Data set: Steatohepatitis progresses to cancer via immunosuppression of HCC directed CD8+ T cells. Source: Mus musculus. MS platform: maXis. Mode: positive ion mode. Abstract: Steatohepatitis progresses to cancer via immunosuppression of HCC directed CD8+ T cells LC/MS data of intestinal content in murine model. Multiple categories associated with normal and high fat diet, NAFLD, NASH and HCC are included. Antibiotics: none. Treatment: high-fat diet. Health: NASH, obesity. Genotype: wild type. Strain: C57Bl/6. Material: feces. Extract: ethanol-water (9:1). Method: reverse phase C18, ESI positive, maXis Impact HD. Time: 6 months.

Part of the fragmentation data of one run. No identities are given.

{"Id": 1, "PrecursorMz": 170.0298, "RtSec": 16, "Mz": [109.0818, 119.0142, 122.0594, 124.0207, 137.0310, 140.0321, 142.0330, 147.0142, 148.0100, 152.0323, 153.0365, 160.0452, 165.0265, 168.0296], "rel": [409, 258, 280, 280, 226, 269, 1000, 957, 387, 806, 505, 527, 473, 376]}

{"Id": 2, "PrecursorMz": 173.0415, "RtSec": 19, "Mz": [84.0438, 84.0801, 86.0988, 112.0769, 116.0699, 126.0722, 127.0885, 128.0697, 129.1012, 130.0874, 155.9761, 157.1071, 157.9050, 173.0419], "rel": [22, 26, 24, 65, 59, 29, 30, 522, 57, 52, 30, 22, 24, 1000]}

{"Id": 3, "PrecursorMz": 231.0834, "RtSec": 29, "Mz": [116.0729, 129.1028, 130.0891, 143.0876, 166.0944, 167.1169, 172.1035, 184.1094, 185.1174, 213.0366, 213.1225, 215.1005, 229.1485, 231.0833], "rel": [18, 12, 10, 16, 12, 11, 18, 19, 13, 13, 12, 16, 13, 1000]}

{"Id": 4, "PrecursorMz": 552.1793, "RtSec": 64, "Mz": [135.0290, 137.0453, 152.0562, 153.0554, 204.0883, 269.0920, 284.0990, 285.0970, 286.1105, 549.2388, 550.3102], "rel": [21, 125, 1000, 49, 21, 30, 533, 72, 21, 22, 23]}

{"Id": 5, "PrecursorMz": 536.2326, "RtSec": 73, "Mz": [120.0809, 121.0838, 131.0482, 145.0507, 149.0609, 166.0856, 167.0893, 222.0450, 240.0510, 369.1098, 387.1319], "rel": [408, 80, 33, 21, 23, 1000, 51, 29, 22, 114, 44]}

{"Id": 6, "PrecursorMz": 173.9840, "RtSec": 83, "Mz": [84.9612, 90.9347, 98.0595, 105.0863, 112.0750, 116.0647, 132.1036, 132.9582, 141.0016, 150.9691, 155.0571, 155.9726, 156.0036, 173.9826], "rel": [92, 85, 120, 124, 99, 88, 138, 509, 92, 710, 81, 717, 166, 1000]}

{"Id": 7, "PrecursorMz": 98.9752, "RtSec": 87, "Mz": [98.9583, 98.9759, 99.0390, 99.0541], "rel": [138, 1000, 128, 105]}

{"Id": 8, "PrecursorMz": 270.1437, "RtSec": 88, "Mz": [84.0517, 84.0794, 127.0845, 129.1009, 136.0772, 152.0546, 155.0792, 156.0803, 164.0841, 180.0807, 185.0450, 246.1311, 253.1201, 270.1436], "rel": [165, 209, 484, 417, 280, 213, 910, 295, 173, 161, 169, 366, 201, 1000]}

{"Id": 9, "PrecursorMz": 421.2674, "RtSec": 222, "Mz": [86.0957, 185.1649, 213.1530, 225.0769, 231.1053, 244.1253, 315.1907, 315.6967, 316.1944, 368.2269, 385.2552, 419.1751, 419.2339, 419.6908], "rel": [182, 316, 305, 186, 208, 197, 1000, 390, 305, 268, 334, 190, 390, 201]}

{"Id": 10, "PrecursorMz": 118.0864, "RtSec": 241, "Mz": [98.9748, 118.0859], "rel": [52, 1000]}

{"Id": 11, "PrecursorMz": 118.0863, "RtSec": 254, "Mz": [100.0415, 118.0863], "rel": [111, 1000]}

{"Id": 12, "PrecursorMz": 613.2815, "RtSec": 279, "Mz": [86.0961, 144.0745, 185.1310, 240.1380, 337.2558, 462.2671, 463.2648, 480.2739, 498.2832, 516.2913, 533.3201, 535.3466, 572.2536, 613.2870], "rel": [243, 210, 352, 240, 317, 1000, 367, 388, 408, 225, 417, 237, 237, 639]}
